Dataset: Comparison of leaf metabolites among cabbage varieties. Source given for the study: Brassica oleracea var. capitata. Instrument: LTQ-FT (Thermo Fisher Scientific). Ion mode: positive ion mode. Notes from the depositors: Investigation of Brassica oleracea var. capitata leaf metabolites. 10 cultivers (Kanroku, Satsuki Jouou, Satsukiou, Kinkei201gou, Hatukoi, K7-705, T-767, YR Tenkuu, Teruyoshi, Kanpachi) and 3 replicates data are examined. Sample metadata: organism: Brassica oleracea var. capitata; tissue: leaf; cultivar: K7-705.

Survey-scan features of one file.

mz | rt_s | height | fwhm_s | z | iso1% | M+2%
1176.193 | 3023 | 9.9e3 | 13 | - | - | -
382.039 | 3023 | 8.5e3 | 20 | - | - | -
732.500 | 3025 | 1.8e4 | 26 | - | - | -
630.191 | 3025 | 8.3e3 | 8 | - | - | -
703.214 | 3025 | 8.3e3 | 18 | - | - | -
1132.670 | 3025 | 8.0e3 | 15 | - | - | -
733.532 | 3027 | 2.3e4 | 28 | - | - | -
1060.513 | 3027 | 2.2e4 | 99 | - | - | -
1296.774 | 3027 | 1.6e4 | 99 | - | - | -
1418.041 | 3027 | 1.4e4 | 26 | - | - | -
378.045 | 3029 | 3.3e4 | 7 | - | - | -
378.018 | 3029 | 2.3e4 | 31 | - | - | -
732.484 | 3029 | 1.1e4 | 37 | 1 | 67 | -
1084.692 | 3031 | 3.0e4 | 179 | - | - | -
768.563 | 3031 | 2.6e4 | 38 | 1 | 61 | -
1020.755 | 3031 | 1.7e4 | 158 | - | - | -
782.571 | 3031 | 1.4e4 | 47 | - | - | -
827.564 | 3031 | 1.4e4 | 81 | - | - | -
336.326 | 3031 | 1.1e4 | 25 | - | - | -
609.238 | 3031 | 1.1e4 | 47 | - | - | -
611.169 | 3031 | 9.8e3 | 29 | - | - | -
424.363 | 3033 | 1.7e4 | 11 | - | - | -
589.483 | 3033 | 1.5e4 | 20 | - | - | -
1139.567 | 3033 | 8.8e3 | 31 | - | - | -
308.000 | 3034 | 4.3e4 | 24 | - | - | -
818.413 | 3034 | 1.4e4 | 45 | 2 | 89 | -
311.995 | 3036 | 1.4e4 | 19 | - | - | -
266.232 | 3036 | 1.2e4 | 46 | - | - | -
1139.726 | 3036 | 9.3e3 | 16 | - | - | -
1016.811 | 3038 | 1.6e4 | 42 | - | - | -
379.034 | 3038 | 1.5e4 | 40 | - | - | -
610.296 | 3038 | 9.8e3 | 44 | - | - | -
1321.776 | 3038 | 9.0e3 | 29 | - | - | -
731.463 | 3040 | 1.2e4 | 24 | 1 | 46 | -
1100.715 | 3042 | 3.4e4 | 130 | - | - | -
1040.809 | 3042 | 2.0e4 | 21 | - | - | -
430.371 | 3042 | 1.2e4 | 46 | - | - | -
589.482 | 3042 | 1.2e4 | 10 | - | - | -
630.192 | 3043 | 1.2e4 | 22 | - | - | -
598.491 | 3043 | 9.2e3 | 12 | - | - | -
1139.698 | 3043 | 8.8e3 | 12 | - | - | -
1374.792 | 3043 | 8.1e3 | 14 | - | - | -
380.337 | 3045 | 1.5e4 | 10 | - | - | -
920.658 | 3045 | 1.3e4 | 15 | - | - | -
731.541 | 3045 | 1.1e4 | 8 | - | - | -
702.481 | 3045 | 9.5e3 | 35 | - | - | -
702.473 | 3045 | 8.2e3 | 38 | - | - | -
999.784 | 3047 | 2.4e4 | 52 | 1 | 64 | -
1085.697 | 3047 | 1.5e4 | 49 | - | - | -
1101.611 | 3047 | 1.4e4 | 34 | - | - | -
726.480 | 3047 | 1.4e4 | 15 | 1 | 55 | -
1024.787 | 3048 | 1.3e4 | 38 | - | - | -
685.496 | 3048 | 8.0e3 | 18 | - | - | -
381.035 | 3050 | 4.8e4 | 39 | 1 | 15 | -
730.539 | 3050 | 1.7e4 | 20 | - | - | -
702.537 | 3050 | 1.6e4 | 34 | - | - | -
1153.660 | 3050 | 1.1e4 | 36 | - | - | -
804.577 | 3050 | 1.1e4 | 22 | - | - | -
381.042 | 3050 | 8.0e3 | 12 | - | - | -
377.036 | 3052 | 2.1e4 | 40 | - | - | -
811.920 | 3052 | 1.6e4 | 13 | - | - | -
782.571 | 3052 | 1.3e4 | 20 | - | - | -
945.672 | 3052 | 1.2e4 | 36 | - | - | -
309.998 | 3053 | 3.4e4 | 41 | - | - | -
1019.751 | 3053 | 2.4e4 | 107 | - | - | -
827.564 | 3053 | 1.2e4 | 19 | - | - | -
997.767 | 3055 | 4.5e4 | 180 | 1 | 67 | -
382.029 | 3055 | 3.8e4 | 89 | - | - | -
378.018 | 3055 | 2.2e4 | 27 | - | - | -
1021.768 | 3055 | 2.1e4 | 92 | 1 | 82 | -
235.185 | 3055 | 1.6e4 | 69 | - | - | -
1140.865 | 3055 | 1.4e4 | 18 | 1 | 65 | -
608.268 | 3055 | 1.3e4 | 48 | - | - | -
1088.526 | 3055 | 1.3e4 | 22 | - | - | -
376.021 | 3057 | 2.5e4 | 50 | - | - | -
1038.794 | 3057 | 2.1e4 | 66 | - | - | -
726.526 | 3057 | 8.8e3 | 31 | - | - | -
1015.796 | 3058 | 2.5e4 | 56 | - | - | -
1146.756 | 3058 | 1.5e4 | 168 | - | - | -
308.001 | 3060 | 4.2e4 | 10 | - | - | -
1295.769 | 3060 | 2.0e4 | 179 | - | - | -
1107.676 | 3060 | 1.1e4 | 46 | - | - | -
1153.154 | 3062 | 1.1e4 | 14 | - | - | -
470.357 | 3062 | 1.1e4 | 25 | - | - | -
615.404 | 3062 | 1.0e4 | 10 | - | - | -
941.639 | 3062 | 8.8e3 | 15 | - | - | -
1014.793 | 3063 | 2.9e4 | 88 | - | - | -
1061.516 | 3063 | 1.7e4 | 88 | - | - | -
1118.796 | 3063 | 8.8e3 | 33 | - | - | -
1138.848 | 3065 | 1.0e4 | 15 | - | - | -
1062.509 | 3067 | 2.1e4 | 19 | - | - | -
919.655 | 3067 | 2.0e4 | 72 | - | - | -
236.186 | 3067 | 1.8e4 | 10 | - | - | -
731.463 | 3067 | 1.2e4 | 19 | - | - | -
359.748 | 3067 | 1.1e4 | 24 | - | - | -
1041.814 | 3067 | 1.0e4 | 31 | - | - | -
1441.030 | 3069 | 1.3e4 | 14 | 1 | 82 | -
1176.698 | 3069 | 1.3e4 | 9 | - | - | -
943.656 | 3069 | 1.1e4 | 58 | - | - | -
640.286 | 3069 | 9.6e3 | 24 | - | - | -
